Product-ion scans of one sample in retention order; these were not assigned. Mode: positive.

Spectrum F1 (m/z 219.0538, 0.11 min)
peak_mz = 98.970 158.988 159.023 116.979 176.995
Relative = 999 259 162 50 40

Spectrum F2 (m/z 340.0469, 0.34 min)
peak_mz = 179.040 181.037 177.043 88.064 287.043 71.039 73.036 285.049 232.044 90.061
Relative = 999 353 323 124 118 108 67 65 61 57

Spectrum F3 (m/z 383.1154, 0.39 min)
peak_mz = 136.940 300.947 218.943 284.973 202.969 120.966
Relative = 999 845 639 529 337 124

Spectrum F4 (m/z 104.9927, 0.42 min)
peak_mz = 64.020 61.090
Relative = 999 44

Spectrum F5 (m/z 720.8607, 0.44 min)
peak_mz = 458.876 540.889 540.870 316.920 292.872 234.915 442.914 276.899 294.880 136.941
Relative = 999 833 799 737 673 625 614 606 594 507

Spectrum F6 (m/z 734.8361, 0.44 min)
peak_mz = 292.875 456.883 554.856 636.861 472.853 316.917 570.827 276.898 538.887 652.819
Relative = 999 712 621 567 561 433 408 334 324 274

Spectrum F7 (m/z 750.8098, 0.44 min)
peak_mz = 750.806 292.875 570.834 652.836 472.855 554.858 316.921 390.851 456.878 308.848
Relative = 999 848 635 583 559 396 274 183 159 145

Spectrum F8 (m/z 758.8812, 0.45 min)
peak_mz = 758.878 578.902 316.922 480.922 300.946 660.905 562.927 496.898 218.943 398.924
Relative = 999 660 480 469 341 285 278 246 187 185

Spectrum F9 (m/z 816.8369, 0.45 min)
peak_mz = 816.835 292.875 456.880 538.884 316.921 554.860 718.855 276.902 718.874 636.850
Relative = 999 539 385 322 294 288 218 212 192 165

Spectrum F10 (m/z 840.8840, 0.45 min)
peak_mz = 840.884 316.920 562.927 480.925 578.908 300.948 660.904 742.908 496.903 464.956
Relative = 999 515 499 480 431 374 357 352 233 233

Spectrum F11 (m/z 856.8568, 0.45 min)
peak_mz = 856.860 578.901 758.883 316.920 480.926 676.879 496.900 594.878 300.947 562.929
Relative = 999 528 440 396 383 374 357 201 199 171

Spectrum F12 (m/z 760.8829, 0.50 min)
peak_mz = 700.858 482.948 580.902 564.933 498.906 602.854 520.842 480.918 504.891 578.931
Relative = 999 726 455 448 358 348 323 310 238 227

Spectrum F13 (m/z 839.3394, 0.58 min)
peak_mz = 453.169 425.137 839.343
Relative = 999 242 111

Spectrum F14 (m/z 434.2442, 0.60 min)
peak_mz = 417.217 119.085 120.088 135.079 434.243 136.082 121.091 283.143 282.141 137.085
Relative = 999 383 236 152 147 113 67 57 49 44

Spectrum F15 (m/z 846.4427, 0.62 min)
peak_mz = 415.210 432.237 846.442 119.085 281.138 135.080
Relative = 999 405 148 131 93 41

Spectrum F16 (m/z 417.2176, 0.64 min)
peak_mz = 417.218 119.086 120.089 121.092 135.080 136.083
Relative = 999 820 479 124 39 34

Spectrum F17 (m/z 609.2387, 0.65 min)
peak_mz = 195.036 609.239 116.968
Relative = 999 405 77

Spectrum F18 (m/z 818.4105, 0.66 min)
peak_mz = 415.212 432.238 387.181 818.415 119.085 404.208 281.137
Relative = 999 595 177 143 104 92 54

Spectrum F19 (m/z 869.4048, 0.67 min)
peak_mz = 455.169 454.172 453.168
Relative = 999 599 400

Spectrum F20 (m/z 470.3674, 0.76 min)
peak_mz = 470.369 453.342 159.138 59.051 115.111 319.251 145.125 399.309 203.170 217.178
Relative = 999 482 147 53 50 41 39 38 38 36

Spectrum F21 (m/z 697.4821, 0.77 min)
peak_mz = 697.489 453.169 437.196 688.974 415.209 282.211 283.206 293.194 281.202 89.063
Relative = 999 177 147 45 39 36 34 33 29 27

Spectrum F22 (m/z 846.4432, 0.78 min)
peak_mz = 415.212 432.239 846.445 119.086 281.139
Relative = 999 321 108 96 62

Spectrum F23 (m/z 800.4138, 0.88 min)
peak_mz = 415.211 369.183 386.209 432.238 800.411 313.118 119.087 281.137
Relative = 999 526 275 270 144 110 106 62

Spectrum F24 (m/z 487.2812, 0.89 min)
peak_mz = 487.282 59.064 427.143 416.355 195.036 145.109
Relative = 999 145 38 13 9 8

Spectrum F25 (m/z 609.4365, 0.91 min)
peak_mz = 195.036 609.440 116.968 600.927
Relative = 999 457 85 59

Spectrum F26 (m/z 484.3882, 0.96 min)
peak_mz = 484.386 467.368 431.351 449.363 403.360 413.342 290.269 389.345 100.113 59.051
Relative = 999 830 631 521 396 334 159 94 79 56

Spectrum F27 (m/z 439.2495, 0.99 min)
peak_mz = 119.086 261.112 240.155 133.065 403.329 214.954 421.325 385.314 422.351 256.967
Relative = 999 486 206 182 164 150 147 125 115 82

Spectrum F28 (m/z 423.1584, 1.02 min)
peak_mz = 423.157 406.165 350.102 349.095 294.033 293.036 176.018 175.008 405.168 149.029
Relative = 999 220 115 32 31 25 21 14 11 10

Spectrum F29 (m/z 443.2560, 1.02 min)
peak_mz = 443.260 59.063 263.132 119.091 264.129 398.195 397.201 120.094 147.116 135.083
Relative = 999 354 85 69 53 43 32 30 20 19

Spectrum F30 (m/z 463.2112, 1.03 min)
peak_mz = 463.212 59.064 422.179 381.107 418.220 257.040
Relative = 999 238 117 104 55 11

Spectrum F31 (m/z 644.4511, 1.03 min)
peak_mz = 230.249 644.449
Relative = 999 475

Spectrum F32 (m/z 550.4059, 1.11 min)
peak_mz = 550.405 541.894 477.178 533.239 119.050 494.215 399.180 533.254 515.374 182.190
Relative = 999 428 215 199 99 90 81 70 69 68

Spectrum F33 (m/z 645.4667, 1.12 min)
peak_mz = 645.461 636.947 230.246 159.139 191.127 231.239 173.158 628.253 625.281 145.126
Relative = 999 213 120 87 49 37 35 33 33 32

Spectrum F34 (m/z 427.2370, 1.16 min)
peak_mz = 427.240 59.063 119.085 322.994 321.241 232.994 323.026
Relative = 999 418 71 39 39 33 26

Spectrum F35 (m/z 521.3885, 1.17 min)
peak_mz = 521.392 504.230 184.073 485.384 448.166 59.062 424.360 512.872 115.113 59.052
Relative = 999 435 156 145 104 74 68 56 53 50

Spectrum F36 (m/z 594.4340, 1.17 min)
peak_mz = 594.434 532.270 577.280 217.182 281.253 119.087 585.933 133.085 263.180 177.128
Relative = 999 97 85 43 42 41 30 29 27 22

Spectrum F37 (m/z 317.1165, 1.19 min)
peak_mz = 317.115 264.239 256.963 282.252 300.261 246.230 236.241 274.989 281.241 124.124
Relative = 999 189 168 163 148 85 78 55 24 21

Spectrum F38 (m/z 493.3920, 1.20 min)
peak_mz = 476.312 195.038 420.237 251.044 476.289 439.364 308.109 59.063
Relative = 999 913 536 414 143 137 115 101

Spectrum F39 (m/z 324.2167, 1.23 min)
peak_mz = 324.221 149.023 279.157 279.095 307.224 205.084 201.059 307.181 289.207 307.256
Relative = 999 900 871 661 354 354 223 157 115 79

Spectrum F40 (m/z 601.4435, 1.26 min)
peak_mz = 601.444 592.921 133.085 584.437 145.122 540.421 437.315 274.271 115.108 592.944
Relative = 999 128 40 40 40 38 34 34 31 30

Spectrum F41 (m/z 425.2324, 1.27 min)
peak_mz = 133.065 291.160 233.122 141.091 177.128 291.184 119.083 195.035 85.028 135.078
Relative = 999 447 293 238 133 114 109 105 100 97

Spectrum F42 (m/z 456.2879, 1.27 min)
peak_mz = 456.287 156.138 59.063 398.243 397.208 344.939 60.066 98.095 376.983 279.238
Relative = 999 233 115 40 40 25 23 22 19 17

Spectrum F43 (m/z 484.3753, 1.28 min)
peak_mz = 467.366 449.364 431.355 413.330 421.369 403.364 431.325 403.344 395.332 467.324
Relative = 999 608 487 217 205 155 105 102 90 85

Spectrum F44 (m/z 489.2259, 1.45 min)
peak_mz = 489.227 59.063 249.112 416.214 133.063 237.081 250.118 478.318
Relative = 999 388 65 47 42 35 33 30

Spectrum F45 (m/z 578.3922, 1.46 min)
peak_mz = 520.342 578.393 184.074 451.165 561.274 502.330
Relative = 999 144 114 94 77 58

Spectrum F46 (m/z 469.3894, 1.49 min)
peak_mz = 469.389 433.368 415.356 451.375 367.356 349.169 291.233 397.352 349.343 309.252
Relative = 999 695 567 193 140 123 115 68 62 61

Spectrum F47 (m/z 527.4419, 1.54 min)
peak_mz = 527.442 59.063 313.272 104.107 386.277 328.200 407.181 467.276 219.175 355.297
Relative = 999 274 65 63 43 40 25 24 23 21

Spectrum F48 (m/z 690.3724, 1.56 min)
peak_mz = 496.343 184.074 690.374 505.310 504.306
Relative = 999 328 217 71 54

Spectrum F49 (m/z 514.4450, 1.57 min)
peak_mz = 514.446 469.388 100.114 461.401 415.353 433.360 497.436 415.216 119.087 443.391
Relative = 999 616 359 332 321 289 289 256 208 195

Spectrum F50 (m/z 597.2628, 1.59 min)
peak_mz = 195.036 597.260 580.169 116.970
Relative = 999 206 78 57

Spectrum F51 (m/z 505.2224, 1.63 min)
peak_mz = 364.291 195.036 59.063 364.311 309.143 469.394 444.992 425.353 488.230
Relative = 999 598 505 218 201 165 161 157 84

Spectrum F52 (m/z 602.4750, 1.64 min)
peak_mz = 602.474 417.261 416.258 133.085 585.448 415.254 544.351 177.112 89.061 134.091
Relative = 999 129 110 44 34 31 30 25 24 14

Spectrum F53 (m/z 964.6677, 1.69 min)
peak_mz = 518.322 964.676 496.339 459.245
Relative = 999 338 146 63

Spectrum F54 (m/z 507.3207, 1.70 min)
peak_mz = 507.327 496.343 478.331 459.255 184.076 104.109 459.233 195.038 313.265 330.040
Relative = 999 850 389 298 235 145 110 60 45 37

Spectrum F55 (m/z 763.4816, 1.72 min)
peak_mz = 763.484 104.108 515.813 518.325 478.336 496.333 510.373 479.337 475.221 184.072
Relative = 999 56 48 34 29 28 24 18 18 12

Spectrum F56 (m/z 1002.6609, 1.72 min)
peak_mz = 1002.660 991.667 496.341 534.308 478.330 518.314 510.353 999.420 534.287 459.249
Relative = 999 193 142 48 41 28 22 15 11 10

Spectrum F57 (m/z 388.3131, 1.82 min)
peak_mz = 59.063 388.316 371.318 129.055 371.236 147.064 259.202 147.074 353.270 101.061
Relative = 999 895 442 237 139 119 112 109 87 69

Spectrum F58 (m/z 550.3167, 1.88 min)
peak_mz = 533.287 184.074 550.322 119.086 237.160 413.199 309.139 279.128 59.063 533.330
Relative = 999 755 634 340 311 239 157 86 52 48

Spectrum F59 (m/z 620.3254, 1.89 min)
peak_mz = 620.327 560.297 184.073 426.356 504.276 501.238 321.208 475.216 560.330 457.206
Relative = 999 133 121 80 65 61 56 50 39 37

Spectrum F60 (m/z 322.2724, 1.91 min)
peak_mz = 305.258 304.227 229.195 199.115 305.169 287.190 287.243 157.094 107.090 287.165
Relative = 999 673 260 242 225 218 218 215 177 145

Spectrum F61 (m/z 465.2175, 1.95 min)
peak_mz = 235.147 331.147 237.164 220.125 465.215 223.146 313.134 281.104 119.085 197.073
Relative = 999 607 320 307 156 137 133 131 127 112

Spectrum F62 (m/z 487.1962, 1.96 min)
peak_mz = 487.201 219.053 353.137 427.005 195.031 416.366
Relative = 999 112 85 34 23 17

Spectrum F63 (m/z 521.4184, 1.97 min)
peak_mz = 521.419 503.405 401.199 465.179 259.012 461.215 467.381 184.074 485.388 213.055
Relative = 999 698 694 434 277 273 248 197 150 149

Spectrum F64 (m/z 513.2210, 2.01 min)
peak_mz = 457.151 513.221 250.992 319.193 186.081 184.073 232.985 195.037 185.078
Relative = 999 881 75 71 70 63 56 50 50

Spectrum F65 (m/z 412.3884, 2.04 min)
peak_mz = 412.391 59.063 395.264 218.024 217.015 293.020 100.110 232.986 83.089 395.393
Relative = 999 725 520 211 127 120 104 73 66 62

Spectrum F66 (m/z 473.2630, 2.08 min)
peak_mz = 473.264 59.062 327.287 195.037 279.105 353.244 279.085 146.981 309.182 353.230
Relative = 999 168 59 45 31 23 20 15 14 8

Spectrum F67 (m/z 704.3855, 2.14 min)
peak_mz = 510.356 704.384 184.073
Relative = 999 171 82

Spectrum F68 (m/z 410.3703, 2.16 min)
peak_mz = 149.025 59.065 393.232 113.137 167.029 352.331 279.156 261.145 115.077 173.119
Relative = 999 737 502 272 137 132 88 57 57 46

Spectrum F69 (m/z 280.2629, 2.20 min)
peak_mz = 263.235 98.976 202.048 149.023 158.997 245.232 95.085 160.003 163.146 220.019
Relative = 999 800 662 577 508 442 373 357 240 232

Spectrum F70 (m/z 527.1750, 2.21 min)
peak_mz = 527.175 510.192 454.134 327.205 471.111 328.202 398.063 510.222 223.046 509.390
Relative = 999 320 80 66 56 44 35 34 29 24

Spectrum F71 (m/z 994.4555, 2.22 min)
peak_mz = 489.215 994.448 433.155 506.240 377.092 865.296 921.367 977.423
Relative = 999 342 329 298 204 106 102 98

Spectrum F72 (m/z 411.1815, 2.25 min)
peak_mz = 217.018 411.185 310.169 133.065 149.022 394.233 133.083 351.231
Relative = 999 617 350 221 103 77 62 44

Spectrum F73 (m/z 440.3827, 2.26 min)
peak_mz = 440.382 423.361 241.153 240.152 239.149 279.216 89.062 133.085 297.228 339.241
Relative = 999 397 344 321 151 143 112 111 92 80

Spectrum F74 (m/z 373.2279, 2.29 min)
peak_mz = 295.196 373.228 313.207 355.223 356.230 315.168 356.119 338.332 315.160 269.264
Relative = 999 879 543 317 248 148 110 107 104 96

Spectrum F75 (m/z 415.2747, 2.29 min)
peak_mz = 295.195 313.204 355.215 373.231
Relative = 999 342 198 68

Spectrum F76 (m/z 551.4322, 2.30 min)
peak_mz = 295.196 534.286 551.437 313.207 119.086 120.090 399.210
Relative = 999 903 842 387 181 134 56

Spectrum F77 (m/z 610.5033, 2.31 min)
peak_mz = 575.465 593.474 279.232 490.228 557.461 610.502 403.360 489.226 277.220 315.251
Relative = 999 771 461 451 396 308 199 117 90 76

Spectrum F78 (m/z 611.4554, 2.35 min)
peak_mz = 551.434 295.196 576.471 594.480 313.204 355.220 569.440 558.452 280.238 279.232
Relative = 999 973 384 373 358 156 147 123 98 70

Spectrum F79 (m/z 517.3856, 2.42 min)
peak_mz = 517.385 461.186 237.146 405.130 321.237 241.210 223.051 239.160 405.105 239.171
Relative = 999 368 206 84 83 47 38 31 27 27

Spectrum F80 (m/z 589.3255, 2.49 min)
peak_mz = 589.327 59.063 531.274 572.335 447.793 587.529 397.188 546.356
Relative = 999 110 20 7 7 7 6 6

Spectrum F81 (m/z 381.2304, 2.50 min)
peak_mz = 321.210 339.223 381.226 322.214
Relative = 999 266 106 58

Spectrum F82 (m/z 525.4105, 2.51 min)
peak_mz = 184.074 507.366 185.077 104.108 342.311 105.111 125.000 523.696 86.098
Relative = 999 541 286 232 65 63 54 51 40

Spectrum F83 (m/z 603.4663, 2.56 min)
peak_mz = 321.211 603.466 339.221
Relative = 999 828 269

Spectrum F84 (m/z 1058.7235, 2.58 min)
peak_mz = 1058.727 1047.727 524.371 525.374 546.351 1005.723 562.345 1022.713 1014.695 998.691
Relative = 999 131 117 66 58 50 29 22 22 22

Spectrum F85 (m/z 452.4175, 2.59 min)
peak_mz = 239.150 435.369 133.086 89.061 177.112
Relative = 999 398 220 152 58

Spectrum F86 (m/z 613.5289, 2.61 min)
peak_mz = 578.485 596.497 560.474 279.232 280.236 613.523 436.348 406.376 315.252 316.256
Relative = 999 634 368 263 259 224 154 147 97 94

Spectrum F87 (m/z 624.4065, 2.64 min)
peak_mz = 624.415 59.064 562.314 184.075 562.332 503.248 506.284 525.365 524.363 589.450
Relative = 999 278 152 101 89 82 78 73 59 51

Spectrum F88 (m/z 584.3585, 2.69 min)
peak_mz = 219.175 220.178
Relative = 999 743

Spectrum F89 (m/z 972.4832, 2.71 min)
peak_mz = 637.305 654.332 972.482 581.243
Relative = 999 262 188 141

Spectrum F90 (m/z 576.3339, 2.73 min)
peak_mz = 531.272 576.332 119.086 397.207 263.128 133.064 411.184 307.118
Relative = 999 541 324 129 126 65 58 41

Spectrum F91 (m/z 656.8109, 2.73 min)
peak_mz = 639.311 583.248 637.303 582.244 581.240 527.184 656.811 526.182
Relative = 999 388 257 102 92 81 58 43

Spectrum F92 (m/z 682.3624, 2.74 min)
peak_mz = 682.363 637.305 581.241 525.179
Relative = 999 215 103 23

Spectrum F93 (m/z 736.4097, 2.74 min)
peak_mz = 736.407 100.113 637.308 637.337 581.264 83.089
Relative = 999 115 12 11 7 7

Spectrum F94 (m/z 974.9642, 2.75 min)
peak_mz = 637.303 974.957 659.283 638.309 639.313 654.334 581.244 640.316 655.333 582.244
Relative = 999 662 626 225 218 175 141 92 59 56

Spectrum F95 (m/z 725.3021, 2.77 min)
peak_mz = 195.036 725.307 637.308 695.301 581.243 638.300 686.793 656.784 88.077 116.968
Relative = 999 527 216 201 168 93 90 62 56 50

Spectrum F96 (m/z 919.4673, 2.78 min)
peak_mz = 637.307 531.273 638.309 654.332 581.243 548.300 582.246 397.204
Relative = 999 715 312 209 203 96 75 48

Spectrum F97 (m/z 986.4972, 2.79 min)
peak_mz = 637.307 682.362 986.498 654.333 581.245 675.258 660.282 659.279 677.243
Relative = 999 960 335 228 106 74 57 51 44

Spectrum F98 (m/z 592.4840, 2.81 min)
peak_mz = 575.466 557.456 592.483 531.272 403.357 539.445 521.437 279.232 389.345 119.086
Relative = 999 979 316 168 135 131 89 76 73 52

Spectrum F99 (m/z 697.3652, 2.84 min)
peak_mz = 697.364 637.305 581.241 59.063 525.177
Relative = 999 935 260 68 53

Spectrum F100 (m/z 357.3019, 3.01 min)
peak_mz = 339.303 247.241 181.134 135.114 340.363 59.066 109.103 121.101 67.055
Relative = 999 363 199 172 136 114 103 81 61

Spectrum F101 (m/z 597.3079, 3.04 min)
peak_mz = 597.309 59.063 562.496 455.131 595.391 537.292 595.452 195.034 561.492 281.251
Relative = 999 103 21 18 13 11 10 9 9 8

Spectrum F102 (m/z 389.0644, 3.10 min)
peak_mz = 195.036 116.968 371.055 389.066
Relative = 999 230 194 66

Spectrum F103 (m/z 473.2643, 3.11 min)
peak_mz = 473.271 59.062 195.035 279.092 88.078 237.084 116.964
Relative = 999 322 294 271 97 48 22

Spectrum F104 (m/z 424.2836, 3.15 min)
peak_mz = 424.280 237.146 239.152 407.336 407.359 406.405 149.027 389.350 177.107 279.160
Relative = 999 426 227 90 72 72 60 53 48 45

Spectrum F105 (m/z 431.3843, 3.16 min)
peak_mz = 431.381 237.083 244.192 195.035 228.194 209.173 173.132 193.158 116.969 175.148
Relative = 999 326 233 215 189 95 79 72 59 50

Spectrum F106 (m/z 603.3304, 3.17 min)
peak_mz = 603.333 59.064 543.374 435.168 323.280 545.275 586.323 499.237 439.210
Relative = 999 114 101 100 94 81 21 19 18

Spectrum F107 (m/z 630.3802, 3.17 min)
peak_mz = 531.276 100.111 119.085 454.380 411.177 199.024 263.127 397.205 133.063 613.351
Relative = 999 331 132 126 102 75 68 67 63 42

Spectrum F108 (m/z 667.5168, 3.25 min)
peak_mz = 667.519 607.498 323.226 341.238 309.210 383.246 327.219 625.524
Relative = 999 582 503 175 130 70 46 35

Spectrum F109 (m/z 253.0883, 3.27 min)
peak_mz = 195.036 116.968 59.063 253.088 134.977
Relative = 999 608 472 125 47

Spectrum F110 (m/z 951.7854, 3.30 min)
peak_mz = 667.517 951.789 607.499 891.765 685.545
Relative = 999 251 130 92 42

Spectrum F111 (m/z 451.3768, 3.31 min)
peak_mz = 451.376 434.215 416.361 59.061 59.064 151.077
Relative = 999 159 140 22 20 13

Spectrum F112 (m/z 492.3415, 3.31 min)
peak_mz = 492.344 475.295 363.172 419.233 307.110 457.328 433.275 251.039 251.050 163.012
Relative = 999 293 208 116 104 52 48 37 33 27

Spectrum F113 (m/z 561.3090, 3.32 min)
peak_mz = 217.018 561.317 367.282 501.283 481.209
Relative = 999 445 229 73 41

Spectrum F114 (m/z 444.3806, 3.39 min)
peak_mz = 444.379 59.063 324.227 342.240 323.224 384.250
Relative = 999 781 117 44 42 36

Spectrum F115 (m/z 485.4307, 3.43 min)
peak_mz = 485.432 100.113 324.230 384.248 323.224 425.177 468.360 342.244 326.284 341.234
Relative = 999 605 476 226 168 164 155 143 137 88

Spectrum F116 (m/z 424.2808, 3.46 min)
peak_mz = 424.284 323.227 237.148 341.236 239.149 149.023 407.337 364.229 389.326 364.200
Relative = 999 882 346 300 235 209 196 130 126 124

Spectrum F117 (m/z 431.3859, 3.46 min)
peak_mz = 431.383 237.083 195.036 228.198 116.967 161.034 304.241 244.196 163.148 209.157
Relative = 999 827 695 177 134 96 80 72 68 59

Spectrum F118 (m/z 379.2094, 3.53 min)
peak_mz = 362.251 326.237 214.955 149.025 319.006 308.227 344.245 275.009 251.198 258.946
Relative = 999 760 609 500 332 326 243 218 182 158

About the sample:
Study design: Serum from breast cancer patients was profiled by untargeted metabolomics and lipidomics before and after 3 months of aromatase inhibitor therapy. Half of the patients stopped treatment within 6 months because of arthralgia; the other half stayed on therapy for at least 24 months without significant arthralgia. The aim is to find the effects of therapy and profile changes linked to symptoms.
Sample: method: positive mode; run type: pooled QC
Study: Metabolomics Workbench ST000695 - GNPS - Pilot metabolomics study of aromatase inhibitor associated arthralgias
